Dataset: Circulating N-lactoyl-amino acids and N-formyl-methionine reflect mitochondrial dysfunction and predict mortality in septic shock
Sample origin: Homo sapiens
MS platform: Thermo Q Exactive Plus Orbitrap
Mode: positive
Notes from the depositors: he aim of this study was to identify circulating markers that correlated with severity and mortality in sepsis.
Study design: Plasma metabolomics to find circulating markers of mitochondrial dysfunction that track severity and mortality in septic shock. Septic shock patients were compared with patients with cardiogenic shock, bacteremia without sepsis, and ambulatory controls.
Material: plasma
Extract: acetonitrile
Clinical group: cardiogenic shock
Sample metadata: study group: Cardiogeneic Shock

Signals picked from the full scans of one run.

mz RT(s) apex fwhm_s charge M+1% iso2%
104.992 273 5.0e5 85 - - -
118.123 273 3.7e5 175 - - -
119.085 273 3.3e4 5 - - -
308.850 275 3.2e4 102 - - -
308.908 279 2.3e4 112 - - -
128.949 280 3.5e4 67 - - -
78.956 282 7.2e4 463 - - -
160.901 286 7.4e4 128 - - -
104.107 286 2.2e4 11 - - -
250.892 288 1.3e5 145 - - -
200.997 288 7.2e4 97 - - -
253.923 288 5.1e4 130 - - -
229.962 288 4.5e4 164 - - -
356.856 288 2.8e4 90 - - -
118.086 289 1.8e6 538 1 6 -
181.028 289 8.5e4 132 - - -
176.139 289 5.0e4 86 - - -
319.895 289 4.3e4 124 - - -
295.934 289 3.1e4 108 - - -
146.165 289 2.4e4 50 - - -
80.049 290 4.1e5 29 - - -
157.975 290 2.7e4 81 - - -
199.001 292 1.8e5 112 - - -
197.001 292 3.1e4 30 - - -
144.927 293 8.4e5 29 - - -
122.081 293 8.0e5 13 - - -
88.076 293 5.6e5 13 - - -
140.002 293 4.8e4 126 - - -
104.992 297 5.3e5 28 1 3 -
188.176 297 1.4e5 104 - - -
99.067 297 8.2e4 182 - - -
146.926 297 6.2e4 165 - - -
262.981 297 3.2e4 67 - - -
268.998 297 2.8e4 112 - - -
280.954 297 2.4e4 60 - - -
213.931 297 2.4e4 130 - - -
122.081 300 1.0e6 7 - - -
168.946 300 3.8e5 65 - - -
129.066 300 2.6e5 54 1 7 -
242.962 300 3.4e4 110 - - -
128.949 302 3.9e4 81 - - -
144.927 304 8.4e5 8 - - -
186.995 304 9.8e4 132 - - -
292.959 304 5.8e4 119 - - -
266.923 304 5.1e4 132 - - -
332.894 304 4.6e4 135 - - -
225.207 304 3.6e4 89 - - -
398.924 304 2.9e4 75 - - -
154.061 304 2.5e4 15 - - -
103.050 305 5.1e4 74 - - -
334.874 305 2.8e4 127 - - -
116.082 306 3.3e4 165 - - -
122.081 308 1.2e6 8 - - -
184.920 308 9.2e4 148 - - -
239.106 308 2.8e4 19 - - -
182.092 309 3.3e5 40 1 8 -
168.946 310 3.9e5 24 - - -
226.988 310 1.9e5 132 - - -
290.884 310 5.5e4 143 - - -
175.108 310 2.2e4 57 - - -
194.102 312 5.0e4 159 - - -
128.949 312 3.6e4 38 - - -
210.956 313 7.2e4 152 - - -
122.081 314 1.2e6 50 - - -
146.092 314 3.4e4 41 - - -
144.985 314 3.2e4 139 - - -
194.118 316 4.2e5 108 - - -
130.958 316 3.2e4 151 - - -
145.061 316 2.7e4 61 - - -
195.121 321 4.6e4 93 - - -
190.107 321 2.7e4 45 - - -
144.927 322 6.8e5 13 - - -
144.066 322 2.1e4 71 - - -
181.097 323 2.6e4 42 - - -
168.946 327 3.5e5 5 - - -
358.124 333 2.1e4 12 - - -
168.946 334 3.4e5 19 - - -
144.927 335 6.4e5 11 - - -
319.061 335 3.0e4 28 - - -
174.087 335 2.9e4 81 - - -
132.077 335 2.8e4 12 - - -
506.976 335 2.4e4 34 - - -
528.984 335 2.3e4 33 - - -
147.003 337 3.0e4 9 - - -
355.012 338 4.9e4 32 - - -
168.985 338 3.5e4 8 - - -
255.101 338 3.1e4 17 - - -
699.050 339 3.4e4 16 - - -
317.056 341 1.7e6 29 1 11 -
339.038 341 8.9e5 30 1 10 2
361.020 341 6.8e5 34 1 11 2
401.012 341 1.4e5 34 1 12 -
445.002 341 8.9e4 30 - - -
416.986 341 3.5e4 30 - - -
677.068 341 3.3e4 17 - - -
443.023 341 2.8e4 30 - - -
418.978 341 2.5e4 30 - - -
171.169 341 2.4e4 45 - - -
356.064 341 2.4e4 28 - - -
376.993 342 8.0e4 29 1 12 -
466.984 342 7.1e4 42 - - -
334.082 342 5.5e4 30 - - -
445.996 342 3.6e4 22 - - -
478.989 342 3.6e4 37 - - -
655.086 342 2.8e4 19 - - -
499.054 342 2.6e4 36 - - -
548.987 342 2.5e4 32 - - -
483.015 342 2.4e4 28 - - -
380.064 342 2.2e4 22 - - -
144.927 346 5.9e5 7 - - -
188.075 346 3.2e4 20 - - -
225.144 346 2.4e4 104 - - -
144.927 353 6.5e5 5 - - -
205.118 353 3.1e4 81 - - -
184.980 354 3.0e4 37 - - -
88.076 355 6.0e5 65 - - -
130.050 355 8.7e4 37 - - -
206.004 355 2.7e4 8 - - -
147.076 357 1.1e5 45 - - -
144.927 358 6.4e5 5 - - -
169.058 358 2.2e4 29 - - -
187.071 360 4.4e5 11 1 7 -
122.081 366 8.9e5 8 - - -
144.927 366 6.0e5 8 1 1 -
274.910 366 2.3e5 130 - - -
250.949 366 2.0e5 130 - - -
318.900 366 9.0e4 134 - - -
380.875 366 3.5e4 34 - - -
424.864 366 2.2e4 38 - - -
128.953 367 4.9e6 161 1 1 -
234.918 367 5.4e5 131 1 3 -
168.946 367 4.2e5 20 - - -
104.992 367 3.8e5 61 - - -
316.921 367 1.4e5 128 - - -
340.882 367 8.2e4 41 - - -
296.918 367 7.0e4 131 - - -
332.952 367 4.8e4 44 - - -
402.882 367 4.1e4 42 - - -
356.913 367 4.0e4 127 - - -
214.032 367 3.5e4 63 - - -
422.885 367 3.2e4 38 - - -
400.903 367 2.7e4 37 - - -
192.050 367 2.6e4 50 - - -
205.082 367 2.6e4 38 - - -
446.846 367 2.4e4 28 - - -
380.900 367 2.3e4 36 - - -
170.092 368 4.6e4 111 - - -
144.927 370 5.9e5 12 1 1 -
128.950 370 3.6e4 24 - - -
208.938 370 3.0e4 114 - - -
252.928 370 2.3e4 122 - - -
148.060 371 3.3e4 16 - - -
397.975 376 2.9e4 12 - - -
199.991 376 2.7e4 19 - - -
349.017 378 2.4e5 19 1 9 34
370.999 378 1.2e5 16 1 15 43
392.981 378 8.6e4 15 - - -
354.012 378 4.6e4 11 - - -
375.993 378 4.5e4 11 - - -
414.964 378 3.7e4 15 - - -
394.976 378 2.9e4 15 - - -
178.009 379 2.7e4 32 - - -
156.948 380 6.7e4 22 - - -
196.941 382 3.0e4 19 - - -
359.031 387 1.8e5 12 1 19 9
381.013 387 8.3e4 12 1 22 -
235.092 388 2.0e6 8 1 8 1
122.081 388 1.0e6 24 - - -
315.067 388 6.2e5 19 1 18 15
337.049 388 3.4e5 13 1 18 11
279.056 388 2.0e5 8 - - -
301.038 388 1.0e5 7 - - -
291.012 388 3.5e4 11 - - -
323.020 388 3.5e4 7 - - -
249.108 388 2.4e4 37 - - -
88.076 390 6.3e5 32 - - -
257.074 390 3.6e5 8 1 11 -
156.077 390 2.9e5 74 1 7 -
288.004 390 7.5e4 12 - - -
329.030 390 5.8e4 12 - - -
309.986 390 5.2e4 13 - - -
189.087 390 3.9e4 15 - - -
178.058 390 2.2e4 62 - - -
204.098 390 2.1e4 46 - - -
427.955 391 2.5e4 13 - - -
177.087 394 1.5e5 118 - - -
346.020 394 1.2e5 33 - - -
246.923 395 8.3e4 16 - - -
262.888 395 6.9e4 12 - - -
164.920 396 6.6e5 16 - - -
142.939 396 4.2e5 15 - - -
284.870 396 5.0e4 11 - - -
435.016 396 2.2e4 16 - - -
180.894 398 1.2e5 15 - - -
204.913 398 5.6e4 16 - - -
183.965 398 3.8e4 17 - - -
306.852 398 3.7e4 11 - - -
166.916 398 3.7e4 16 - - -
158.912 398 2.8e4 17 - - -
480.968 398 2.8e4 13 - - -
286.916 398 2.6e4 16 - - -
220.916 398 2.5e4 15 - - -
122.081 399 1.0e6 40 - - -
144.927 399 3.7e5 22 - - -
165.051 399 7.2e4 131 - - -
368.002 399 5.5e4 34 - - -
389.984 399 2.9e4 32 - - -
458.985 399 2.7e4 12 - - -
262.897 399 2.4e4 19 - - -
134.045 400 2.4e4 130 - - -
450.993 405 4.1e4 11 - - -
429.011 405 2.7e4 9 - - -
494.956 405 2.2e4 9 - - -
331.045 407 1.4e6 9 1 10 2
353.027 407 7.3e5 9 1 12 -
315.080 407 5.0e5 11 1 13 -
375.008 407 3.3e5 9 1 11 -
293.098 407 1.9e5 12 1 14 -
396.990 407 1.1e5 13 1 9 -
372.071 407 8.5e4 9 1 14 -
369.000 407 4.8e4 11 - - -
457.012 407 4.0e4 9 - - -
478.993 407 3.9e4 20 - - -
661.082 407 3.7e4 7 - - -
472.974 407 3.5e4 9 - - -
391.066 407 2.7e4 8 - - -
683.064 407 2.6e4 8 - - -
412.964 407 2.6e4 9 - - -
335.038 407 2.5e4 9 - - -
669.075 407 2.2e4 9 - - -
435.030 407 2.1e4 9 - - -
390.982 408 4.0e4 12 - - -
131.081 409 7.9e4 402 - - -
144.066 409 2.6e4 86 - - -
144.927 417 3.7e5 5 - - -
144.927 423 3.9e5 8 - - -
88.076 428 6.5e5 40 - - -
144.927 440 4.0e5 25 - - -
167.104 440 2.2e4 77 - - -
122.081 444 1.0e6 57 - - -
144.066 444 2.6e4 40 - - -
302.939 453 3.8e4 241 - - -
137.107 453 2.2e4 327 - - -
144.927 456 3.9e5 7 - - -
244.933 456 2.8e4 263 - - -
300.885 457 2.3e4 200 - - -
144.927 464 3.8e5 20 - - -
139.050 464 3.3e4 37 - - -
322.910 470 7.0e4 267 - - -
88.076 472 6.8e5 57 - - -
242.973 473 4.7e4 209 - - -
139.050 473 2.8e4 8 - - -
218.936 486 5.9e4 288 - - -
175.119 487 4.8e5 33 1 8 -
139.050 487 3.0e4 15 - - -
382.876 490 2.8e4 262 - - -
161.128 491 3.8e4 33 - - -
275.094 491 2.2e4 370 - - -
147.113 497 1.9e5 44 1 8 -
130.086 497 1.5e5 114 1 7 -
278.903 497 7.0e4 301 - - -
139.050 497 3.0e4 12 - - -
191.077 497 2.4e4 29 - - -
122.081 506 9.4e5 8 - - -
88.076 506 7.2e5 22 - - -
118.123 506 4.0e5 227 - - -
144.927 506 3.3e5 188 - - -
133.097 506 1.0e5 111 - - -
84.081 506 4.2e4 97 - - -
400.887 514 4.0e4 263 - - -
139.050 515 3.3e4 16 - - -
122.081 517 9.7e5 19 - - -
88.076 517 7.4e5 9 - - -
304.899 517 4.7e4 251 - - -
88.076 523 7.1e5 8 - - -
139.050 526 2.8e4 7 - - -
122.081 534 9.4e5 15 - - -
405.947 534 4.3e4 75 - - -
88.076 535 7.3e5 12 - - -
139.050 538 3.1e4 9 - - -
344.014 539 5.4e4 60 - - -
365.996 539 2.5e4 54 - - -
347.012 540 9.0e4 58 - - -
467.950 540 3.0e4 60 - - -
445.968 544 3.3e4 69 - - -
346.009 547 8.4e5 69 - - -
383.965 547 4.6e4 56 - - -
324.001 547 4.3e4 65 - - -
471.976 547 3.7e4 60 - - -
423.986 547 2.2e4 58 - - -
367.991 548 3.7e5 69 - - -
389.973 548 2.2e5 60 - - -
302.019 548 4.2e4 65 - - -
465.968 548 2.2e4 67 - - -
139.050 550 3.0e4 5 - - -
122.081 556 9.5e5 26 - - -
88.076 556 7.6e5 29 - - -
487.950 560 2.5e4 57 - - -
139.050 565 3.0e4 13 - - -
276.196 572 5.4e4 346 - - -
290.269 572 2.9e4 501 - - -
139.050 575 3.1e4 9 - - -
396.916 583 3.2e4 247 - - -
118.123 585 4.3e5 106 - - -
139.050 585 3.0e4 5 - - -
88.076 587 7.7e5 25 - - -
391.960 587 2.4e4 164 - - -
122.081 588 9.2e5 33 - - -
122.081 606 8.3e5 7 - - -
122.081 613 8.2e5 7 - - -
128.953 624 9.6e5 106 - - -
122.081 624 8.1e5 38 - - -
139.050 636 3.5e4 61 - - -
315.079 653 3.5e5 19 - - -
293.098 653 1.3e5 21 - - -
242.907 665 4.5e4 185 - - -
279.102 665 2.5e4 513 - - -
88.076 667 8.3e5 77 - - -
122.081 667 8.0e5 17 - - -
142.948 667 3.3e5 134 - - -
180.904 667 4.4e4 264 - - -
139.050 667 3.0e4 8 - - -
158.922 675 3.6e4 204 - - -
139.050 675 3.5e4 7 - - -
122.081 683 8.0e5 29 - - -
142.948 683 3.8e5 102 - - -
164.930 683 1.8e5 271 - - -
236.899 683 3.3e4 197 - - -
220.925 686 2.1e5 226 - - -
340.884 686 2.4e4 86 - - -
88.076 687 8.8e5 28 - - -
236.998 692 4.1e4 180 - - -
262.907 692 4.0e4 104 - - -
139.050 699 3.8e4 33 - - -
114.066 704 7.0e4 15 - - -
88.076 707 8.8e5 17 - - -
172.072 707 5.5e5 456 - - -
127.075 707 2.4e4 58 - - -
118.123 708 4.9e5 66 - - -
298.902 708 4.3e4 206 - - -
368.999 710 3.8e4 202 - - -
114.066 714 6.6e4 5 - - -
122.081 717 7.0e5 7 - - -
88.076 719 8.7e5 5 - - -
300.892 719 3.1e4 114 - - -
118.123 723 4.8e5 17 - - -
276.921 728 3.4e4 152 - - -
139.050 729 3.7e4 9 - - -
114.066 732 7.5e4 20 - - -
127.075 732 2.4e4 11 - - -
234.956 735 2.1e4 116 - - -
114.066 740 7.4e4 5 - - -
127.075 741 2.6e4 15 - - -
88.076 755 9.4e5 46 - - -
122.081 755 7.1e5 25 - - -
347.017 755 9.1e4 165 - - -
119.082 756 4.7e4 418 - - -
114.066 758 7.6e4 34 - - -
127.075 758 3.5e4 24 - - -
215.016 760 1.1e5 154 - - -
122.081 766 7.0e5 8 - - -
262.982 768 2.1e4 204 - - -
275.932 769 2.8e4 125 - - -
256.888 769 2.5e4 87 - - -
88.076 770 9.5e5 14 - - -
234.906 770 5.2e4 100 - - -
360.957 774 2.6e4 80 - - -
128.953 776 2.5e5 34 - - -
127.075 777 3.1e4 8 - - -
114.066 781 7.2e4 7 - - -
278.954 784 1.2e5 105 - - -
127.075 784 3.2e4 8 - - -
117.074 789 2.3e4 151 - - -
114.066 790 7.4e4 14 - - -
159.076 791 3.1e4 167 - - -
157.097 793 2.7e4 225 - - -
198.943 794 9.1e4 127 - - -
127.075 795 4.1e4 8 - - -
210.061 795 2.4e4 73 - - -
88.076 797 1.0e6 17 - - -
122.081 797 7.8e5 29 - - -
157.086 797 2.7e4 131 - - -
142.035 798 2.4e4 110 - - -
215.093 799 3.2e4 92 - - -
169.047 799 2.3e4 83 - - -
93.065 799 2.3e4 131 - - -
136.084 802 2.4e4 92 - - -
85.028 803 3.5e4 94 - - -
85.048 807 2.6e4 129 - - -
193.930 808 3.0e4 96 - - -
253.951 810 4.1e4 84 - - -
107.070 810 3.8e4 135 - - -
100.051 810 3.8e4 111 - - -
156.975 810 3.7e4 80 - - -
174.988 810 2.7e4 63 - - -
171.076 810 2.7e4 199 - - -
203.052 810 2.2e4 105 - - -
104.053 810 2.1e4 189 - - -
144.065 811 6.1e4 149 - - -
146.118 811 5.1e4 318 - - -
